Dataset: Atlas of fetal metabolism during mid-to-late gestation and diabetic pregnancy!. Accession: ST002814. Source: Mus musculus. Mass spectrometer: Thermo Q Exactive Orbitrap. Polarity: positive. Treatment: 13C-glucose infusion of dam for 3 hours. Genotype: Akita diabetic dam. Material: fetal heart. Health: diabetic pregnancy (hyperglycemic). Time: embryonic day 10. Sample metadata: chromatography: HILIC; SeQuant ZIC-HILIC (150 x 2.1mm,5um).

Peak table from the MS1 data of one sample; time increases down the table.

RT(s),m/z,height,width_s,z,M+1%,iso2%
1280,200.9504,9.0e3,155,-,-,-
1280,362.8967,8.9e3,158,-,-,-
1280,281.9446,7.3e3,155,-,-,-
1280,240.9426,6.6e3,148,-,-,-
1280,118.0499,5.4e3,162,-,-,-
1283,340.9146,1.2e4,185,-,-,-
1283,262.9377,1.2e4,168,-,-,-
1283,148.0964,7.6e3,224,-,-,-
1283,222.9458,6.7e3,158,-,-,-
1283,321.9112,6.2e3,158,-,-,-
1283,198.9051,5.2e3,144,-,-,-
1283,211.8488,4.9e3,35,-,-,-
1287,212.1390,2.2e4,74,-,-,-
1287,212.0649,1.9e4,14,-,-,-
1287,220.9367,8.7e3,151,-,-,-
1287,306.9276,7.9e3,165,-,-,-
1287,278.9271,7.6e3,141,-,-,-
1287,223.0500,6.5e3,180,-,-,-
1287,139.0751,5.6e3,201,-,-,-
1290,212.1169,1.3e4,53,-,-,-
1294,212.1305,5.8e4,63,-,-,-
1297,168.0434,7.8e3,205,-,-,-
1297,102.0132,5.9e3,162,-,-,-
1301,198.9614,1.2e4,155,-,-,-
1301,224.9407,6.6e3,144,-,-,-
1301,216.0476,6.2e3,112,-,-,-
1301,112.0758,5.1e3,66,-,-,-
1304,197.0165,4.7e4,143,-,-,-
1304,219.9823,3.2e4,171,-,-,-
1304,239.9316,1.4e4,158,-,-,-
1304,120.0236,1.2e4,190,-,-,-
1304,162.0702,7.2e3,193,-,-,-
1304,171.0881,5.4e3,133,-,-,-
1304,213.0640,5.2e3,117,-,-,-
1304,138.0703,5.0e3,63,-,-,-
1308,143.0393,9.4e4,238,-,-,-
1308,254.0628,8.0e3,123,-,-,-
1308,242.9988,6.9e3,140,-,-,-
1311,212.1767,5.9e4,17,-,-,-
1311,81.0175,8.4e3,218,-,-,-
1311,150.0758,8.3e3,214,-,-,-
1311,245.0194,6.8e3,137,-,-,-
1311,116.0019,6.0e3,133,-,-,-
1311,282.9243,5.3e3,81,-,-,-
1315,294.0552,1.2e4,154,-,-,-
1315,95.0399,9.3e3,147,-,-,-
1322,88.0582,6.9e3,208,-,-,-
1322,225.1224,5.7e3,173,-,-,-
1322,300.9224,5.7e3,105,-,-,-
1325,199.9955,2.4e4,148,-,-,-
1329,218.9837,1.7e4,119,-,-,-
1329,163.0290,1.4e4,215,-,-,-
1329,199.9897,6.7e3,133,-,-,-
1332,250.9935,1.3e4,111,-,-,-
1332,175.9896,1.0e4,119,-,-,-
1332,167.0464,6.0e3,130,-,-,-
1332,221.9709,5.9e3,137,-,-,-
1332,259.9621,5.0e3,84,-,-,-
1332,156.9903,5.0e3,28,-,-,-
1336,139.0291,7.9e3,190,-,-,-
1336,274.9431,7.3e3,126,-,-,-
1336,304.9861,6.5e3,98,-,-,-
1336,125.0960,5.6e3,208,-,-,-
1339,119.0396,9.9e4,200,-,-,-
1339,123.0403,5.7e4,194,1,12,17
1339,212.1364,2.5e4,72,-,-,-
1339,198.0006,2.0e4,146,-,-,-
1339,217.9494,1.9e4,154,-,-,-
1339,178.9683,1.9e4,144,-,-,-
1339,121.0188,1.7e4,200,-,-,-
1339,196.9665,1.1e4,164,-,-,-
1339,271.0896,1.1e4,118,-,-,-
1339,219.9707,9.7e3,101,-,-,-
1339,118.0056,8.6e3,155,-,-,-
1339,174.9467,5.8e3,123,-,-,-
1339,143.0700,5.7e3,190,-,-,-
1339,145.0856,5.2e3,34,-,-,-
1343,139.0176,1.5e5,179,1,5,-
1343,166.0458,5.1e4,211,-,-,-
1343,180.0440,3.7e4,186,-,-,-
1343,142.0053,3.5e4,168,1,10,-
1343,141.0506,3.2e4,186,-,-,-
1343,195.9825,3.1e4,161,-,-,-
1343,215.9729,2.9e4,144,-,-,-
1343,173.0166,1.8e4,115,-,-,-
1343,200.9316,1.3e4,119,-,-,-
1343,260.9968,1.3e4,112,-,-,-
1343,247.9822,1.2e4,112,-,-,-
1343,156.0024,1.1e4,109,-,-,-
1343,282.9722,1.0e4,119,-,-,-
1343,180.0025,8.7e3,112,-,-,-
1343,174.0131,8.3e3,109,-,-,-
1343,203.9933,6.8e3,115,-,-,-
1343,253.9661,6.3e3,98,-,-,-
1343,260.0099,6.3e3,80,-,-,-
1343,263.9600,6.0e3,91,-,-,-
1343,269.0037,5.9e3,77,-,-,-
1343,199.9795,5.6e3,98,-,-,-
1343,233.9671,5.5e3,59,-,-,-
1343,159.1014,5.3e3,172,-,-,-
1343,217.0066,5.0e3,101,-,-,-
1346,174.0006,1.6e4,126,-,-,-
1346,203.0061,1.4e4,126,-,-,-
1346,157.0282,1.3e4,154,-,-,-
1346,251.9773,7.2e3,115,-,-,-
1346,159.0073,6.4e3,176,-,-,-
1346,206.1021,5.4e3,169,-,-,-
1346,212.9852,5.2e3,66,-,-,-
1346,211.8474,5.0e3,52,-,-,-
1346,205.1180,5.0e3,109,-,-,-
1350,195.9767,2.3e4,115,-,-,-
1350,188.0915,5.7e3,208,-,-,-
1353,182.0233,5.9e4,204,-,-,-
1353,212.1029,5.2e4,210,-,-,-
1353,97.9916,3.8e4,172,-,-,-
1353,163.0325,1.4e4,161,-,-,-
1353,124.0411,7.9e3,24,-,-,-
1353,143.0482,5.8e3,108,-,-,-
1357,164.0665,9.2e4,183,1,12,16
1357,137.9836,5.2e4,165,-,-,-
1357,136.9496,2.6e4,175,-,-,-
1357,96.9576,1.8e4,158,-,-,-
1357,140.9968,1.6e4,204,-,-,-
1357,239.9634,1.2e4,108,-,-,-
1357,197.0084,1.1e4,105,-,-,-
1357,261.9450,8.8e3,140,-,-,-
1357,220.9189,8.2e3,137,-,-,-
1357,179.0102,6.9e3,140,-,-,-
1360,162.9287,4.6e4,172,-,-,-
1360,120.9722,3.7e4,172,-,-,-
1360,122.0063,3.2e4,168,-,-,-
1360,290.0337,3.0e4,115,-,-,-
1360,291.0677,2.5e4,118,-,-,-
1360,274.0561,2.3e4,122,-,-,-
1360,275.0902,1.9e4,118,-,-,-
1360,356.0049,1.9e4,161,-,-,-
1360,304.9358,1.2e4,108,-,-,-
1360,236.8969,6.2e3,119,-,-,-
1363,212.0600,8.7e4,58,-,-,-
1363,212.0146,3.6e4,17,-,-,-
1363,212.1787,3.2e4,48,-,-,-
1363,135.0665,2.2e4,192,-,-,-
1363,212.1207,1.7e4,20,-,-,-
1367,217.1791,2.3e4,207,-,-,-
1367,408.3674,1.7e4,17,-,-,-
1367,482.4034,1.5e4,20,-,-,-
1367,173.1282,1.4e4,210,-,-,-
1367,424.3615,1.1e4,17,-,-,-
1367,191.1274,7.8e3,218,-,-,-
1370,212.0118,5.3e4,27,-,-,-
1370,304.2473,5.0e4,24,-,-,-
1370,406.2212,3.8e4,24,1,24,-
1370,223.0959,3.6e4,20,-,-,-
1370,315.2520,3.5e4,20,-,-,-
1370,330.2164,2.8e4,20,-,-,-
1370,288.2525,2.7e4,24,-,-,-
1370,423.2479,2.7e4,20,-,-,-
1370,273.9591,2.6e4,146,-,-,-
1370,258.2056,2.6e4,20,-,-,-
1370,316.2836,2.3e4,24,-,-,-
1370,438.3776,2.2e4,20,-,-,-
1370,249.1848,2.1e4,20,-,-,-
1370,394.3516,2.0e4,20,-,-,-
1370,306.2992,1.8e4,20,-,-,-
1370,296.9252,1.7e4,174,-,-,-
1370,166.0860,1.6e4,23,-,-,-
1370,310.2002,1.6e4,17,-,-,-
1370,299.2572,1.5e4,20,-,-,-
1370,212.1156,1.5e4,47,-,-,-
1370,350.3255,1.4e4,17,-,-,-
1370,452.3933,1.3e4,13,-,-,-
1370,287.2210,1.3e4,23,-,-,-
1370,251.1270,1.2e4,14,-,-,-
1370,351.9363,1.1e4,20,-,-,-
1370,274.9931,1.1e4,20,-,-,-
1370,380.3360,1.0e4,13,-,-,-
1370,239.1274,8.8e3,17,-,-,-
1370,204.1593,8.7e3,41,-,-,-
1373,279.1583,3.0e5,20,1,17,-
1373,149.0231,2.1e5,20,1,6,-
1373,432.2368,1.0e5,20,1,28,-
1373,290.2681,1.0e5,20,1,18,-
1373,278.2106,9.6e4,20,1,19,-
1373,447.9134,8.5e4,17,-,-,-
1373,212.1272,7.8e4,44,-,-,-
1373,449.9104,7.5e4,17,-,-,-
1373,205.0856,7.3e4,20,-,-,-
1373,430.8870,7.1e4,17,-,-,-
1373,415.2102,6.9e4,20,1,27,-
1373,212.1051,6.8e4,214,-,-,-
1373,432.8840,5.9e4,17,-,-,-
1373,327.0071,5.6e4,24,-,-,-
1373,445.9164,5.4e4,17,-,-,-
1373,329.0040,5.3e4,24,-,-,-
1373,295.2372,4.9e4,20,-,-,-
1373,332.2784,4.9e4,20,-,-,-
1373,258.2420,4.3e4,20,-,-,-
1373,405.1983,4.2e4,27,-,-,-
1373,428.8899,4.0e4,17,-,-,-
1373,381.2962,3.2e4,17,-,-,-
1373,451.9075,2.9e4,17,-,-,-
1373,318.2992,2.9e4,17,-,-,-
1373,297.1589,2.9e4,20,-,-,-
1373,196.0801,2.7e4,86,-,-,-
1373,244.2264,2.6e4,20,-,-,-
1373,434.8808,2.6e4,13,-,-,-
1373,177.0544,2.4e4,23,-,-,-
1373,222.1485,2.4e4,17,-,-,-
1373,376.3410,2.4e4,17,-,-,-
1373,353.2059,2.3e4,27,-,-,-
1373,212.0552,2.3e4,61,-,-,-
1373,216.1955,2.3e4,20,-,-,-
1373,353.2652,2.1e4,17,-,-,-
1373,313.1893,2.0e4,20,-,-,-
1373,227.1998,1.9e4,20,-,-,-
1373,267.2059,1.9e4,14,-,-,-
1373,286.2733,1.9e4,17,-,-,-
1373,328.2010,1.7e4,20,-,-,-
1373,95.0607,1.7e4,66,-,-,-
1373,348.3096,1.7e4,14,-,-,-
1373,212.1404,1.7e4,23,-,-,-
1373,193.1584,1.7e4,20,-,-,-
1373,177.1269,1.7e4,20,-,-,-
1373,161.0958,1.6e4,23,-,-,-
1373,255.2313,1.6e4,27,-,-,-
1373,246.1956,1.6e4,17,-,-,-
1373,242.2107,1.5e4,17,-,-,-
1373,212.0748,1.4e4,51,-,-,-
1373,262.2371,1.4e4,20,-,-,-
1373,243.1372,1.4e4,30,-,-,-
1373,283.2622,1.4e4,13,-,-,-
1373,293.2213,1.4e4,17,-,-,-
1373,240.1955,1.4e4,14,-,-,-
1373,230.2105,1.4e4,14,-,-,-
1373,241.2157,1.3e4,17,-,-,-
1373,213.1844,1.3e4,23,-,-,-
1373,270.2786,1.3e4,17,-,-,-
1373,232.1901,1.3e4,23,-,-,-
1373,257.2213,1.2e4,17,-,-,-
1373,364.3410,1.2e4,13,-,-,-
1373,346.3305,1.1e4,14,-,-,-
1373,126.0525,1.1e4,24,-,-,-
1373,135.0802,1.1e4,37,-,-,-
1373,450.0094,1.1e4,17,-,-,-
1373,374.9024,9.7e3,24,-,-,-
1373,376.0164,9.2e3,34,-,-,-
1373,270.2419,8.9e3,14,-,-,-
1373,346.0308,8.9e3,14,-,-,-
1373,198.1486,8.0e3,31,-,-,-
1373,196.1174,7.9e3,281,-,-,-
1377,400.2430,2.2e5,27,1,21,-
1377,238.1795,1.3e5,20,1,14,-
1377,383.2164,1.1e5,27,1,18,-
1377,117.0699,1.1e5,23,1,14,-
1377,158.1537,7.2e4,23,-,-,-
1377,250.1796,7.2e4,20,1,19,-
1377,280.2626,6.6e4,116,-,-,-
1377,330.1690,6.3e4,20,1,21,-
1377,190.0495,5.6e4,23,-,-,-
1377,200.2006,5.5e4,17,-,-,-
1377,272.2577,5.4e4,17,-,-,-
1377,355.3671,4.5e4,17,-,-,-
1377,195.0874,4.4e4,221,-,-,-
1377,315.1574,3.8e4,171,-,-,-
1377,200.1641,3.8e4,23,-,-,-
1377,336.3250,3.7e4,20,-,-,-
1377,186.1849,3.6e4,20,-,-,-
1377,300.2888,3.5e4,17,-,-,-
1377,680.4782,3.5e4,20,1,48,-
1377,256.2263,3.4e4,20,-,-,-
1377,214.1796,3.1e4,23,-,-,-
1377,370.2325,2.9e4,27,-,-,-
1377,211.1690,2.6e4,23,-,-,-
1377,198.1850,2.3e4,20,-,-,-
1377,354.0346,2.3e4,27,-,-,-
1377,231.1158,2.3e4,44,-,-,-
1377,251.1747,2.2e4,17,-,-,-
1377,327.0769,2.2e4,17,-,-,-
1377,241.0851,2.2e4,20,-,-,-
1377,261.1588,2.1e4,23,-,-,-
1377,219.0983,1.8e4,20,-,-,-
1377,174.1486,1.7e4,23,-,-,-
1377,297.9592,1.7e4,142,-,-,-
1377,240.1701,1.6e4,27,-,-,-
1377,331.0010,1.6e4,23,-,-,-
1377,194.1537,1.6e4,20,-,-,-
1377,226.1794,1.6e4,23,-,-,-
1377,162.1121,1.5e4,27,-,-,-
1377,336.1796,1.5e4,27,-,-,-
1377,163.0750,1.4e4,30,-,-,-
1377,225.1953,1.4e4,23,-,-,-
1377,286.2005,1.4e4,20,-,-,-
1377,332.0527,1.4e4,24,-,-,-
1377,201.1846,1.3e4,17,-,-,-
1377,234.1848,1.3e4,27,-,-,-
1377,284.1958,1.3e4,30,-,-,-
1377,253.1902,1.2e4,17,-,-,-
1377,208.1691,1.2e4,13,-,-,-
1377,223.1686,1.2e4,14,-,-,-
1377,182.1172,1.2e4,27,-,-,-
1377,190.1435,1.2e4,94,-,-,-
1377,170.1536,1.1e4,17,-,-,-
1377,146.1172,1.1e4,58,-,-,-
1377,299.3047,1.0e4,45,-,-,-
1377,188.1642,1.0e4,23,-,-,-
1377,220.9246,8.0e3,27,-,-,-
1377,147.0801,7.6e3,20,-,-,-
1380,338.3406,3.8e5,17,1,25,-
1380,237.1955,2.4e5,20,1,13,-
1380,256.2627,1.2e5,17,1,15,-
1380,249.1954,1.1e5,17,1,13,8
1380,181.1331,7.9e4,20,-,-,-
1380,112.0871,6.5e4,66,-,-,-
1380,236.0727,5.6e4,30,-,-,-
1380,172.1692,4.6e4,20,-,-,-
1380,220.1690,4.3e4,17,-,-,-
1380,151.0863,3.6e4,23,-,-,-
1380,190.9570,3.1e4,24,-,-,-
1380,214.2161,2.9e4,20,-,-,-
1380,210.1851,2.8e4,17,-,-,-
1380,188.9573,2.8e4,24,-,-,-
1380,284.2941,2.6e4,17,-,-,-
1380,310.3093,2.5e4,13,-,-,-
1380,242.2470,2.3e4,13,-,-,-
1380,180.1015,2.3e4,31,-,-,-
1380,226.1218,2.1e4,13,-,-,-
1380,165.1020,1.9e4,20,-,-,-
1380,230.1171,1.6e4,27,-,-,-
1380,162.0911,1.6e4,21,-,-,-
1380,433.3561,1.5e4,17,-,-,-
1380,144.1381,1.4e4,34,-,-,-
1380,91.0540,1.4e4,23,-,-,-
1380,297.2894,1.3e4,20,-,-,-
1380,156.1380,1.3e4,27,-,-,-
1380,154.1223,1.3e4,27,-,-,-
1380,219.0469,1.1e4,13,-,-,-
1380,179.1175,1.1e4,24,-,-,-
1380,288.2886,1.1e4,38,-,-,-
1380,150.0910,1.0e4,27,-,-,-
1380,366.2092,9.5e3,27,-,-,-
1380,119.0855,8.5e3,17,-,-,-
1380,616.1748,8.4e3,34,-,-,-
1383,169.1332,7.7e4,31,-,-,-
1383,236.2004,1.5e4,13,-,-,-
1383,261.1953,1.2e4,17,-,-,-
1383,136.1119,1.1e4,39,-,-,-
1383,125.1072,8.3e3,21,-,-,-
1387,220.1326,9.3e4,21,-,-,-
1387,202.1223,7.8e4,17,-,-,-
1387,158.0961,4.4e4,20,-,-,-
1387,181.1695,2.1e4,14,-,-,-
1387,195.1852,1.8e4,14,-,-,-
1390,246.2421,2.3e5,21,1,15,-
1390,274.2731,1.4e5,21,1,16,-
1390,226.1586,2.0e4,17,-,-,-
1390,195.1127,1.7e4,34,-,-,-
1390,198.0909,1.1e4,14,-,-,-
1390,313.3202,9.2e3,17,-,-,-
1390,226.9036,8.6e3,32,-,-,-
1394,218.2109,7.0e4,21,-,-,-
1394,122.0600,4.2e4,28,-,-,-
1394,234.9172,3.4e4,32,-,-,-
1394,144.0806,2.5e4,21,-,-,-
1394,184.1692,1.8e4,35,-,-,-
1394,296.9173,1.7e4,21,-,-,-
1394,274.9094,1.1e4,21,-,-,-
1394,318.8992,1.0e4,18,-,-,-
1394,274.9354,9.8e3,32,-,-,-
1394,402.0146,8.9e3,28,-,-,-
1394,219.1487,7.7e3,61,-,-,-
1394,250.8911,6.9e3,32,-,-,-
1394,270.9081,5.9e3,78,-,-,-
1394,285.2891,5.8e3,17,-,-,-
1394,147.0550,5.7e3,25,-,-,-
1397,230.9158,1.7e4,132,-,-,-
1397,138.0660,1.6e4,49,-,-,-
1397,198.0548,1.1e4,21,-,-,-
1397,180.0805,9.1e3,14,-,-,-
1397,298.3459,7.1e3,46,-,-,-
1397,642.6015,6.9e3,36,-,-,-
1397,406.2014,6.4e3,153,-,-,-
1397,130.0650,6.1e3,14,-,-,-
1397,266.9139,6.1e3,153,-,-,-
1397,138.0547,5.7e3,71,-,-,-
1397,258.2785,5.0e3,21,-,-,-
1408,208.9341,2.2e4,156,-,-,-
1412,232.9110,6.4e3,114,-,-,-
1412,151.0322,5.8e3,18,-,-,-
1415,210.9297,9.3e3,142,-,-,-
1415,216.9788,6.8e3,160,-,-,-
1419,200.9677,2.2e4,174,-,-,-
1422,270.3145,8.3e3,47,-,-,-
1426,193.0015,6.4e4,160,-,-,-
1426,178.9858,3.0e4,163,-,-,-
1426,242.2834,2.3e4,57,1,18,-
1426,180.9813,1.1e4,156,-,-,-
1426,207.0171,9.5e3,160,-,-,-
1430,214.9831,1.8e4,167,-,-,-
1430,214.2523,1.8e4,68,-,-,-
1430,420.0210,6.2e3,114,-,-,-
